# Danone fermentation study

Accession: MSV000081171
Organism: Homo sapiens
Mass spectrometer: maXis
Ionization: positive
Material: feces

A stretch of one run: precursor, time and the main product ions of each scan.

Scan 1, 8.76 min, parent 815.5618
(815.5623, 1000)
(813.0845, 44)
(813.5854, 37)
(621.4231, 9)
(563.3724, 8)
(447.2893, 6)
(244.1666, 6)
(805.0671, 6)
(215.1439, 5)
(737.5010, 5)
(804.5663, 5)

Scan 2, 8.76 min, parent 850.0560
(815.5623, 1000)
(816.0628, 697)
(816.5649, 344)
(817.0603, 156)
(815.0503, 88)
(814.5557, 64)
(226.9540, 41)
(184.8901, 36)
(815.4740, 35)
(817.5702, 32)
(777.5480, 23)
(252.8749, 23)
(847.5843, 21)
(107.9655, 21)
(845.5565, 21)
(90.9766, 20)

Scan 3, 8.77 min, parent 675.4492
(675.4498, 1000)
(365.1318, 203)
(652.4500, 137)
(337.1017, 132)
(99.0794, 94)
(254.1505, 73)
(184.8884, 70)
(673.5276, 70)
(573.3467, 69)
(261.1023, 67)
(673.4413, 64)
(200.9525, 59)
(441.2971, 53)
(206.1279, 51)
(672.4680, 51)
(264.9330, 49)
(363.1914, 49)
(672.9724, 49)
(265.0800, 47)
(657.0256, 47)
(574.3605, 45)
(338.1096, 44)
(364.0482, 44)
(670.4626, 44)
(672.9280, 44)
(655.0557, 42)
(634.7556, 40)
(673.9227, 40)
(623.8281, 37)
(631.3903, 37)
(638.0620, 36)
(652.9429, 36)
(558.5792, 35)
(654.9321, 35)
(81.0281, 33)
(108.9836, 33)

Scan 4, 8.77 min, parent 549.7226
(337.1025, 1000)
(157.1014, 927)
(186.1212, 581)
(226.9459, 452)
(546.9672, 403)
(539.4095, 395)
(117.0877, 387)
(547.3609, 387)
(90.9759, 347)
(503.3326, 347)
(493.5440, 323)
(305.8696, 314)
(545.9064, 306)
(331.2140, 298)
(442.2891, 298)
(466.2646, 298)
(99.0788, 290)
(293.6830, 290)
(438.2888, 282)

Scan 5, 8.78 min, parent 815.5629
(815.5634, 1000)
(813.0842, 43)
(813.5864, 42)
(505.3334, 8)
(737.5048, 8)
(621.4223, 7)
(563.3725, 7)
(447.2946, 7)
(273.1873, 7)
(215.1468, 5)
(175.1322, 5)
(795.5401, 5)

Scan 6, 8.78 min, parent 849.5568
(815.5607, 1000)
(816.0640, 761)
(816.5660, 462)
(817.0687, 152)
(815.0563, 92)
(814.5640, 86)
(822.5828, 64)
(846.0865, 55)
(226.9468, 47)
(849.5673, 46)
(846.0490, 41)
(815.9813, 39)
(817.5557, 35)
(817.3831, 34)
(90.9825, 30)
(845.5795, 30)
(252.8772, 25)
(815.6752, 25)
(815.7847, 24)
(816.9957, 24)
(814.4752, 22)
(822.9138, 22)
(326.9568, 22)
(804.7549, 21)
(816.1791, 21)
(807.0515, 20)
(826.5456, 20)

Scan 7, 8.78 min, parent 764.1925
(764.1972, 1000)
(744.8421, 583)
(745.5161, 462)
(745.1773, 324)
(762.5382, 247)
(337.1063, 221)
(746.1838, 191)
(226.9465, 155)
(158.9630, 134)
(761.5562, 100)
(760.5300, 98)
(90.9763, 89)
(430.9060, 85)
(727.9804, 81)
(115.0781, 79)
(236.1527, 79)
(320.8585, 79)
(727.4969, 79)
(705.3242, 77)
(737.5092, 77)
(761.8586, 77)
(762.4545, 74)
(101.0633, 72)
(341.7157, 72)
(437.7643, 72)
(525.3751, 70)
(117.0944, 68)
(354.0266, 68)
(745.8530, 68)
(175.1291, 66)
(273.1883, 66)
(430.8404, 66)
(612.3643, 64)

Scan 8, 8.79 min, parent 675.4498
(675.4499, 1000)
(365.1389, 106)
(337.1002, 82)
(673.4718, 57)
(672.9677, 51)
(99.0788, 35)
(652.9473, 34)
(206.1280, 28)
(157.1204, 26)
(337.0595, 24)
(226.9540, 22)
(652.4438, 22)
(672.4472, 22)
(175.1298, 21)
(200.9535, 21)
(81.0299, 20)
(640.4214, 20)
(546.3942, 20)
(338.1134, 19)
(534.4265, 19)
(660.8351, 19)
(672.9030, 19)
(420.7887, 18)
(540.8860, 18)
(404.9132, 16)
(653.4404, 16)
(366.1407, 16)
(626.4278, 15)

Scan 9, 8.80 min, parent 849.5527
(815.5670, 1000)
(816.0671, 938)
(816.5704, 361)
(817.0713, 154)
(815.0533, 125)
(845.5956, 94)
(817.5693, 81)
(822.5749, 52)
(814.5476, 50)
(226.9498, 49)
(823.2424, 44)
(744.8436, 41)
(846.5789, 40)
(845.0829, 38)
(822.9056, 35)
(846.0898, 33)
(814.4694, 32)
(823.5662, 29)
(101.0725, 28)
(807.5496, 28)
(815.8170, 28)
(849.5599, 26)
(90.9774, 25)
(329.2062, 25)
(832.6119, 24)
(242.8470, 23)
(310.9232, 23)
(545.3789, 23)
(777.5414, 23)
(154.0970, 21)
(206.8944, 21)
(761.0130, 21)
(614.8231, 21)
(444.3168, 20)

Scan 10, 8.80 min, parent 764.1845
(764.1918, 1000)
(745.1788, 640)
(744.8508, 402)
(745.5096, 238)
(226.9523, 227)
(352.8037, 130)
(216.9246, 106)
(728.4891, 99)
(438.7878, 97)
(337.0946, 92)
(409.7698, 88)
(727.4869, 86)
(761.8759, 83)
(320.8571, 77)
(519.6948, 77)
(344.9064, 74)
(762.5200, 74)
(445.2755, 72)
(619.4017, 72)
(294.8753, 70)
(759.0123, 70)
(184.8901, 68)
(526.3456, 68)
(90.9751, 67)
(522.0143, 65)
(259.9046, 63)
(675.9376, 61)
(266.8391, 59)
(514.7292, 59)
(525.3582, 59)
(569.0733, 59)
(751.5499, 59)
(706.9315, 58)

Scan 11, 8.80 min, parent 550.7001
(550.6984, 1000)
(429.2882, 105)
(233.1717, 101)
(226.9488, 100)
(215.1465, 96)
(447.2851, 88)
(247.8315, 79)
(445.2767, 79)
(547.8940, 79)
(532.4229, 77)
(228.8160, 76)
(496.8558, 76)
(298.3287, 72)
(331.2186, 72)
(409.7751, 70)
(184.8879, 65)
(87.0451, 60)
(177.1136, 60)
(271.1574, 60)
(526.4189, 60)
(547.3889, 60)

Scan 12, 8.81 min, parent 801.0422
(801.0402, 1000)
(799.5311, 154)
(215.1442, 124)
(273.1848, 117)
(505.3324, 115)
(302.2071, 112)
(186.1248, 102)
(117.0906, 98)
(621.4199, 92)
(233.1746, 81)
(778.0358, 81)
(798.0628, 80)
(798.5581, 80)
(175.1316, 74)
(157.1026, 72)
(777.5266, 72)
(244.1653, 66)
(331.2172, 63)
(226.9519, 60)
(157.1214, 59)
(101.0962, 55)
(679.4536, 54)
(563.3787, 54)
(389.2507, 53)
(448.2933, 51)
(243.1582, 49)
(737.5152, 47)
(795.5392, 47)
(503.3204, 43)
(744.8448, 42)
(745.8532, 40)
(87.0429, 38)
(158.9660, 38)
(387.2347, 36)
(797.5515, 36)
(680.4668, 36)

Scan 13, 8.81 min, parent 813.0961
(813.0861, 1000)
(505.3409, 445)
(737.5060, 353)
(389.2544, 336)
(115.0756, 334)
(795.5423, 332)
(621.4186, 305)
(337.1033, 298)
(563.3768, 290)
(226.9507, 288)
(175.1333, 282)
(213.1065, 233)
(679.4597, 223)
(99.0833, 216)
(117.0882, 216)
(244.1636, 216)
(447.2784, 216)
(805.0661, 214)
(157.1209, 193)
(680.4572, 193)
(157.1019, 183)
(81.0315, 166)
(273.1668, 164)
(448.2946, 155)
(487.3256, 155)
(810.5171, 155)
(445.2762, 147)
(329.1945, 145)
(186.1241, 143)
(564.3809, 143)

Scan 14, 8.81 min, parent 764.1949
(764.1898, 1000)
(745.1802, 317)
(744.8467, 218)
(226.9508, 160)
(745.5192, 116)
(745.8491, 103)
(727.4901, 76)
(284.8105, 74)
(90.9752, 67)
(762.5038, 63)
(762.5461, 62)
(352.7942, 56)
(158.9635, 50)
(337.0931, 49)
(762.2133, 47)
(746.1862, 46)
(760.5734, 46)
(216.9233, 43)
(461.3276, 42)
(621.4219, 41)
(661.0593, 41)
(760.5216, 41)
(582.9009, 40)
(244.1792, 39)
(252.8736, 39)
(675.9523, 39)
(750.1417, 38)
(321.7042, 37)
(744.9287, 37)
(467.8179, 36)
(717.6758, 36)
(228.9523, 35)

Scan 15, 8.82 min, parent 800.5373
(800.5398, 1000)
(244.1640, 90)
(117.0887, 86)
(226.9509, 77)
(798.5630, 70)
(798.0624, 70)
(778.0355, 65)
(777.5405, 59)
(215.1438, 52)
(744.8429, 47)
(447.2971, 46)
(186.1214, 41)
(87.0443, 40)
(563.3786, 40)
(745.1838, 39)
(505.3326, 38)
(302.2061, 36)
(101.0948, 34)
(273.1897, 34)
(498.8999, 33)
(797.5355, 29)
(175.1331, 29)
(115.0729, 28)
(387.2366, 26)
(679.4514, 25)
(621.4202, 25)
(745.5012, 23)
(795.5482, 23)
(389.2486, 22)
(233.1769, 20)
(524.8318, 20)
(778.5253, 19)
(564.3794, 19)
(197.1186, 18)
(272.1787, 18)
(749.0089, 18)

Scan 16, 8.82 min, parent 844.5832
(844.5837, 1000)
(815.5590, 282)
(841.5804, 275)
(816.0641, 231)
(365.1389, 136)
(841.9124, 133)
(840.9041, 120)
(822.2358, 120)
(822.5795, 118)
(842.5805, 100)
(816.5613, 89)
(815.0455, 82)
(814.5752, 78)
(842.1112, 76)
(822.9100, 66)
(843.0732, 64)
(215.1452, 52)
(842.2687, 52)
(252.8770, 51)
(226.9503, 46)
(320.8680, 44)
(841.2348, 44)
(184.8932, 43)
(841.0016, 43)
(158.9624, 38)
(447.2947, 38)
(841.0699, 38)
(87.0486, 37)
(216.9279, 37)
(817.0639, 37)
(244.8452, 36)
(200.9536, 35)
(662.4454, 35)
(757.4944, 34)
(175.1333, 32)
(819.8925, 32)

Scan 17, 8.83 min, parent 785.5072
(785.5174, 1000)
(783.0408, 158)
(365.1371, 145)
(783.5383, 130)
(764.5337, 129)
(764.1856, 120)
(762.5088, 111)
(184.8874, 110)
(763.8514, 97)
(763.5157, 90)
(320.8633, 81)
(226.9526, 79)
(763.0150, 63)
(366.1380, 60)
(200.1202, 48)
(447.8988, 42)
(233.1722, 42)
(316.2075, 42)
(764.8704, 37)
(746.1895, 34)
(287.1913, 33)
(258.1583, 32)
(346.7894, 32)
(590.9232, 32)
(740.0168, 32)
(745.1791, 31)
(582.8352, 30)
(633.4443, 30)
(473.8002, 29)
(782.8532, 29)
(589.3348, 28)
(99.0813, 27)
(704.4714, 27)
(340.2305, 27)
(782.4805, 27)
(199.1269, 26)

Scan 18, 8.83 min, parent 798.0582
(777.5344, 1000)
(226.9512, 931)
(778.0391, 739)
(158.9666, 660)
(798.0673, 649)
(795.5639, 564)
(794.4973, 559)
(778.5322, 511)
(745.1829, 505)
(87.0446, 436)
(776.5021, 436)
(117.0892, 362)
(244.1736, 362)
(175.1347, 346)
(622.4197, 303)
(320.8598, 298)
(365.1356, 287)
(503.3143, 287)
(233.1732, 277)
(252.8758, 277)
(430.9320, 277)
(737.4977, 266)
(389.2770, 261)
(498.8994, 261)
(429.2774, 255)
(184.8855, 250)
(258.1608, 250)
(744.4005, 250)
(505.3432, 245)
(475.2711, 239)
(744.8715, 239)
(749.5196, 239)
(99.0793, 234)
(793.9673, 234)
(545.3773, 223)
(461.8318, 218)

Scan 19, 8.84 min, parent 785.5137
(785.5143, 1000)
(783.5388, 168)
(783.0371, 129)
(365.1370, 74)
(226.9508, 71)
(764.5132, 65)
(764.8611, 53)
(763.0145, 47)
(763.5275, 41)
(764.2014, 38)
(756.5022, 37)
(87.0438, 31)
(762.5226, 27)
(764.0203, 23)
(781.5750, 21)
(216.9234, 19)
(745.1700, 18)
(320.8682, 18)
(720.7694, 17)
(744.8353, 17)
(782.8209, 16)
(733.4910, 16)
(765.1970, 16)
(256.1561, 15)
(299.1474, 14)
(378.9196, 14)
(756.0630, 14)
(733.9981, 13)
(781.5269, 13)
(141.0983, 12)
(763.8395, 12)

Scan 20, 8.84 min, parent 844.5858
(844.5841, 1000)
(841.9054, 141)
(815.5659, 106)
(816.0582, 98)
(841.5825, 89)
(226.9501, 69)
(841.2330, 68)
(822.8967, 65)
(365.1355, 47)
(822.5591, 41)
(816.5687, 41)
(842.1008, 38)
(842.5856, 36)
(505.3362, 34)
(822.2260, 34)
(842.2463, 33)
(840.8992, 33)
(285.9421, 27)
(744.8567, 27)
(842.9122, 23)
(445.2758, 22)
(719.9798, 22)
(814.5706, 22)
(818.9099, 21)
(834.1102, 21)
(336.9321, 20)
(472.9001, 20)
(659.4534, 20)
(101.0970, 19)
(448.2990, 19)
(800.5604, 19)
(273.2017, 19)
(362.9306, 19)
(795.5322, 19)
(505.7717, 18)
(820.5693, 18)

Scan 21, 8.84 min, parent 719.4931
(719.4939, 1000)
(184.8856, 139)
(226.9485, 108)
(312.8305, 74)
(717.4940, 64)
(717.0227, 51)
(376.8787, 50)
(556.8447, 50)
(717.4495, 49)
(155.0651, 46)
(310.8322, 45)
(81.0337, 44)
(158.9717, 40)
(310.8834, 40)
(185.1143, 39)
(206.1400, 38)
(441.2985, 38)
(709.8072, 38)
(716.1653, 37)
(142.9392, 36)
(625.0659, 36)
(536.4809, 35)
(413.2513, 34)
(715.5110, 34)
(379.9095, 32)
(698.7749, 31)
(717.8068, 31)
(170.0208, 30)
(184.9790, 30)
(264.1811, 30)
(335.9635, 30)
(378.8181, 30)
(505.2056, 30)
(676.8301, 30)
(145.1155, 29)
(582.7027, 29)

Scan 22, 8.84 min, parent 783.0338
(783.0355, 1000)
(763.5165, 655)
(779.5135, 646)
(762.5168, 588)
(365.1364, 536)
(184.8882, 493)
(226.9513, 459)
(764.1899, 387)
(87.0413, 373)
(780.5414, 340)
(763.0140, 282)
(764.5182, 282)
(734.4877, 278)
(778.5101, 278)
(733.4908, 244)
(229.1273, 234)
(764.8708, 234)
(779.0266, 234)
(763.8510, 215)
(781.4706, 206)
(360.7276, 196)
(764.0611, 196)
(662.4440, 191)
(274.2177, 187)
(765.6948, 182)
(728.7386, 177)
(355.2560, 172)
(88.0502, 167)
(740.4940, 167)
(412.8533, 163)
(307.0103, 158)
(684.4777, 158)
(738.5840, 158)
(764.2617, 158)
(430.9169, 153)
(624.7349, 153)

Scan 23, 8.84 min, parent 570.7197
(570.7264, 1000)
(184.8892, 150)
(186.1228, 97)
(362.9364, 95)
(527.3502, 85)
(568.3781, 83)
(568.5633, 81)
(117.0882, 77)
(550.9303, 73)
(267.1756, 67)
(337.1047, 67)
(437.8932, 65)
(352.8055, 63)
(230.9900, 61)
(553.6580, 61)
(284.2692, 59)
(568.7075, 59)
(381.2389, 57)
(429.2865, 57)
(344.7921, 55)
(551.3676, 55)
(158.9689, 51)
(226.9512, 51)
(347.7797, 51)
(503.7964, 51)
(133.0881, 49)
(431.8646, 49)
(567.5645, 49)
(568.4467, 49)
(176.0678, 47)
(193.1064, 47)

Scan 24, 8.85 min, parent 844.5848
(844.5843, 1000)
(841.5734, 56)
(841.2250, 49)
(226.9567, 42)
(842.6044, 42)
(841.9134, 34)
(815.5724, 27)
(822.5743, 27)
(389.2523, 24)
(842.2674, 24)
(842.1031, 23)
(365.1420, 21)
(822.2421, 21)
(842.0493, 19)
(90.9788, 19)
(816.0586, 18)
(815.5246, 17)
(842.9190, 15)
(840.9227, 15)
(561.3641, 15)
(840.5944, 13)
(115.0733, 12)
(823.5594, 12)
(842.8023, 12)
(386.2722, 12)
(119.1020, 11)
(823.2439, 11)
(821.5419, 11)
(175.1399, 11)
(841.6625, 11)
(447.2914, 10)
(842.3216, 10)
(158.9617, 10)
(540.8820, 10)
(817.0696, 10)
(816.0143, 10)

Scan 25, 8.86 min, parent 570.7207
(570.7187, 1000)
(226.9512, 64)
(468.8394, 55)
(565.0328, 53)
(337.1086, 45)
(494.7827, 45)
(198.1261, 43)
(200.9486, 43)
(447.3012, 42)
(313.2021, 41)
(344.7743, 41)
(429.2752, 39)
(429.7943, 39)
(567.8595, 37)
(132.9621, 35)
(486.1809, 35)
(224.1471, 34)
(336.9292, 34)
(484.3526, 34)
(184.8911, 33)
(567.3358, 33)
(229.0046, 32)
(349.2543, 32)
(159.9689, 31)
(248.1570, 30)
(285.1471, 30)
(487.3250, 30)
(261.1108, 29)
(285.8281, 29)
(366.1347, 29)
(425.2960, 29)

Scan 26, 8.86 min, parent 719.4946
(719.4940, 1000)
(226.9493, 54)
(717.5201, 48)
(158.9607, 46)
(252.8797, 35)
(716.9613, 33)
(320.8639, 32)
(184.8877, 31)
(175.9557, 30)
(717.0121, 30)
(243.9543, 29)
(631.3144, 29)
(375.9504, 29)
(684.9163, 29)
(688.6935, 28)
(177.1181, 26)
(527.3749, 26)
(101.0894, 25)
(216.9271, 25)
(612.9081, 25)
(207.0586, 25)
(359.0099, 25)
(295.2004, 24)
(421.2810, 24)
(698.4660, 24)
(166.1317, 23)
(264.1636, 23)
(248.1688, 22)
(469.3161, 22)
(574.8820, 22)
(580.2604, 22)
(279.1989, 22)
(288.9471, 21)
(478.8724, 21)
(298.8221, 20)
(594.4034, 20)

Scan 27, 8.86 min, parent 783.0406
(783.0370, 1000)
(763.5121, 922)
(763.0200, 884)
(87.0426, 690)
(762.5169, 663)
(184.8879, 357)
(365.1369, 354)
(763.8570, 316)
(779.4825, 235)
(226.9511, 214)
(316.2070, 208)
(764.1923, 208)
(81.0289, 197)
(258.1673, 194)
(337.1159, 194)
(779.9927, 190)
(733.4933, 187)
(734.4899, 180)
(780.0309, 180)
(764.8671, 177)
(117.0894, 173)
(198.0826, 170)
(779.4349, 170)
(586.4566, 163)
(739.5186, 160)
(294.9434, 156)
(371.2620, 156)
(299.1452, 143)
(516.3712, 143)
(647.4380, 139)
(557.9683, 136)
(446.8068, 129)
(631.4078, 129)
(734.0175, 126)
(781.4589, 126)
(337.2169, 122)

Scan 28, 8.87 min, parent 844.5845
(844.5862, 1000)
(842.1035, 54)
(841.5773, 49)
(842.6141, 49)
(842.2448, 33)
(841.9163, 26)
(841.2382, 23)
(816.0662, 22)
(822.5585, 20)
(822.2373, 17)
(822.8950, 16)
(815.5694, 16)
(815.0580, 13)
(840.8875, 11)
(226.9507, 11)
(365.1450, 10)
(679.4632, 9)
(823.2372, 8)
(389.2419, 8)
(563.3787, 7)
(117.0894, 7)
(175.1320, 7)
(87.0430, 6)
(842.9086, 6)
(738.4991, 6)
(834.0926, 6)
(840.5232, 6)
(362.9219, 5)
(351.2195, 5)
(352.8293, 5)
(737.4895, 5)
(837.1245, 5)

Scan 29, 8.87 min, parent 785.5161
(785.5186, 1000)
(783.0408, 91)
(783.5363, 79)
(762.5173, 57)
(763.0161, 57)
(87.0437, 47)
(733.4894, 30)
(764.1928, 29)
(763.5044, 29)
(764.5281, 21)
(764.8564, 20)
(229.1433, 17)
(365.1419, 17)
(739.4997, 14)
(215.1460, 13)
(763.8514, 13)
(734.5069, 13)
(226.9516, 12)
(258.1657, 12)
(710.4908, 12)
(145.0852, 12)
(756.4927, 12)
(200.1173, 11)
(417.2540, 10)
(243.9420, 10)
(733.9800, 10)
(371.2390, 9)
(649.4059, 9)
(762.8019, 9)
(313.1887, 9)
(357.1868, 9)
(747.0131, 9)
(747.5134, 9)
(763.5956, 9)
(782.5176, 8)
(508.0809, 8)

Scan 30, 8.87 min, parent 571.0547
(571.0553, 1000)
(184.8919, 49)
(336.9233, 43)
(514.8174, 38)
(371.2348, 35)
(186.1254, 33)
(505.3368, 29)
(525.8643, 27)
(96.9230, 26)
(181.9935, 26)
(432.9975, 26)
(569.4567, 26)
(117.0905, 25)
(157.1027, 25)
(255.1618, 25)
(501.4166, 24)
(568.8696, 24)
(569.0053, 24)
(200.9479, 22)
(135.0904, 21)
(295.9422, 21)
(309.2164, 21)
(568.2184, 21)

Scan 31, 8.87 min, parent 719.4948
(719.4937, 1000)
(226.9513, 60)
(717.5115, 55)
(252.8762, 46)
(420.8978, 37)
(284.8115, 30)
(273.1827, 26)
(184.8881, 25)
(608.6221, 24)
(715.8024, 24)
(158.9594, 23)
(223.8823, 23)
(90.9765, 22)
(650.7354, 22)
(351.7459, 21)
(108.0510, 21)
(206.1361, 21)
(237.0328, 21)
(286.9046, 21)
(392.9683, 21)
(583.3959, 20)
(662.4810, 20)
(293.2036, 19)
(429.2692, 19)
(681.2186, 19)
(709.4725, 18)
(157.1002, 17)
(514.7864, 17)
(146.9982, 17)
(258.1444, 17)
(715.5926, 17)

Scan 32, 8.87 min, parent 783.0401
(762.5147, 1000)
(763.5187, 987)
(783.0327, 979)
(763.0131, 604)
(779.5266, 422)
(87.0442, 404)
(764.5320, 246)
(81.0317, 233)
(764.1812, 181)
(184.8965, 163)
(733.4882, 163)
(739.5045, 163)
(779.2037, 163)
(145.0874, 161)
(366.1358, 161)
(764.8564, 142)
(226.1163, 140)
(744.8267, 140)
(534.3446, 137)
(763.8428, 137)
(779.4484, 132)
(473.2714, 127)
(707.4389, 124)
(733.9890, 122)
(415.2463, 119)
(775.5302, 117)
(780.5190, 114)
(284.8107, 111)
(515.3138, 111)
(129.9856, 109)
(203.1324, 109)
(646.4765, 109)
(704.9714, 109)
(710.6410, 109)
(745.1820, 109)
(765.5156, 109)

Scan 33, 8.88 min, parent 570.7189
(570.7188, 1000)
(337.1025, 26)
(81.0316, 24)
(186.1199, 23)
(247.8285, 23)
(267.1820, 21)
(499.9571, 17)
(197.1171, 15)
(389.2480, 15)
(226.9453, 15)
(516.8979, 14)
(228.9545, 13)
(158.9679, 13)
(200.9539, 13)
(368.7947, 12)
(513.9665, 12)
(157.1227, 11)
(409.2813, 11)
(438.2892, 11)
(568.5740, 11)
(184.8873, 11)
(551.0482, 11)
(273.9233, 10)
(416.9613, 10)
(364.2532, 10)
(569.1492, 10)
(207.1337, 10)
(515.3698, 10)

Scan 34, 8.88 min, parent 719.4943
(719.4920, 1000)
(226.9496, 99)
(717.0243, 80)
(717.5145, 64)
(184.8892, 43)
(117.0904, 38)
(357.2545, 27)
(717.4681, 26)
(587.5667, 24)
(331.1963, 23)
(293.7029, 23)
(215.1516, 22)
(716.2889, 22)
(235.1568, 21)
(369.7851, 21)
(118.9672, 21)
(382.7881, 21)
(396.9398, 21)
(446.8160, 21)
(456.8499, 21)
(717.8169, 21)
(134.9806, 19)
(234.1693, 19)
(177.1158, 19)
(273.1663, 19)
(529.0864, 19)
(700.1375, 19)
(700.3013, 19)
(450.8739, 18)
(477.3434, 18)
(524.8240, 18)
(710.0093, 18)
(281.0089, 18)
(313.1963, 18)

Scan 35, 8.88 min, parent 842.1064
(842.1088, 1000)
(226.9534, 579)
(737.5007, 492)
(563.3779, 488)
(389.2471, 395)
(621.4217, 375)
(795.5602, 354)
(158.9649, 328)
(764.5187, 264)
(506.3447, 251)
(505.3355, 247)
(175.1345, 244)
(566.8940, 241)
(839.5800, 237)
(822.5751, 234)
(839.2120, 231)
(838.5911, 227)
(365.1386, 214)
(738.5047, 211)
(362.9309, 207)
(822.9100, 204)
(99.0820, 201)
(429.2810, 201)
(622.4180, 201)
(87.0431, 197)
(777.5375, 187)
(840.5457, 187)
(750.7059, 184)
(447.2928, 181)
(291.2229, 177)
(337.0981, 177)

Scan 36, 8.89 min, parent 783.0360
(762.5145, 1000)
(783.0383, 852)
(763.0182, 726)
(763.5147, 521)
(779.5239, 351)
(87.0425, 344)
(764.0287, 305)
(780.5120, 260)
(226.9526, 227)
(764.8633, 217)
(764.1916, 186)
(200.1190, 171)
(739.5049, 134)
(733.9870, 124)
(200.9528, 118)
(719.4831, 111)
(341.1963, 105)
(81.0303, 101)
(750.0919, 101)
(777.5219, 101)
(781.0538, 101)
(337.1026, 93)
(371.2365, 93)
(725.4871, 93)
(765.5291, 93)
(763.8475, 91)
(781.1071, 89)
(145.0844, 87)
(781.1573, 87)
(746.7924, 85)
(320.8690, 82)

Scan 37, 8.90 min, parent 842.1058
(842.1041, 1000)
(563.3774, 254)
(226.9506, 221)
(822.5657, 218)
(505.3346, 185)
(117.0910, 176)
(447.2965, 139)
(302.2034, 127)
(679.4573, 119)
(621.4164, 111)
(839.5683, 110)
(822.2340, 107)
(215.1420, 94)
(158.9642, 88)
(838.5583, 86)
(795.5486, 78)
(839.6303, 72)
(331.2188, 71)
(564.3807, 71)
(737.5112, 71)
(839.2691, 69)
(273.1918, 68)
(175.1296, 67)
(244.1650, 67)
(622.4243, 67)

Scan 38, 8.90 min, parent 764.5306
(764.5255, 1000)
(744.8437, 136)
(745.1835, 94)
(745.5079, 93)
(101.0689, 59)
(226.9514, 53)
(761.8452, 39)
(762.8789, 34)
(583.3930, 33)
(746.1770, 32)
(409.7545, 30)
(184.8864, 27)
(157.1202, 26)
(762.4503, 26)
(345.2406, 26)
(762.5211, 26)
(216.9198, 23)
(589.3678, 23)
(727.9740, 23)
(200.9509, 22)
(737.5063, 22)
(331.2072, 22)
(389.2634, 22)
(488.8752, 22)
(641.9421, 22)
(758.5180, 22)
(87.0434, 21)
(380.2556, 21)
(624.7504, 21)
(720.8152, 21)

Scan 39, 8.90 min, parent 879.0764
(844.5840, 1000)
(845.0844, 789)
(845.5887, 295)
(846.0936, 90)
(844.0732, 77)
(844.5087, 77)
(846.5822, 75)
(843.5705, 61)
(284.8160, 41)
(844.4492, 37)
(876.0911, 33)
(226.9535, 28)
(823.2352, 27)
(845.3939, 27)
(400.8103, 26)
(875.5662, 25)
(822.2302, 24)
(822.5788, 24)
(836.5875, 24)
(845.2780, 23)
(265.9603, 21)

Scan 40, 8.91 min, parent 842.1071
(842.1038, 1000)
(226.9485, 159)
(505.3350, 144)
(679.4650, 142)
(621.4149, 103)
(233.1761, 85)
(389.2547, 85)
(273.1871, 84)
(447.3005, 81)
(563.3773, 80)
(834.0850, 79)
(302.2116, 78)
(737.5062, 77)
(215.1455, 75)
(244.1650, 74)
(619.4040, 74)
(175.1343, 63)
(117.0887, 61)
(795.5519, 61)
(822.8994, 57)
(81.0312, 56)
(101.0947, 56)
(503.3240, 56)
(822.2352, 56)
(255.1558, 55)
(839.9282, 55)
(834.6021, 55)
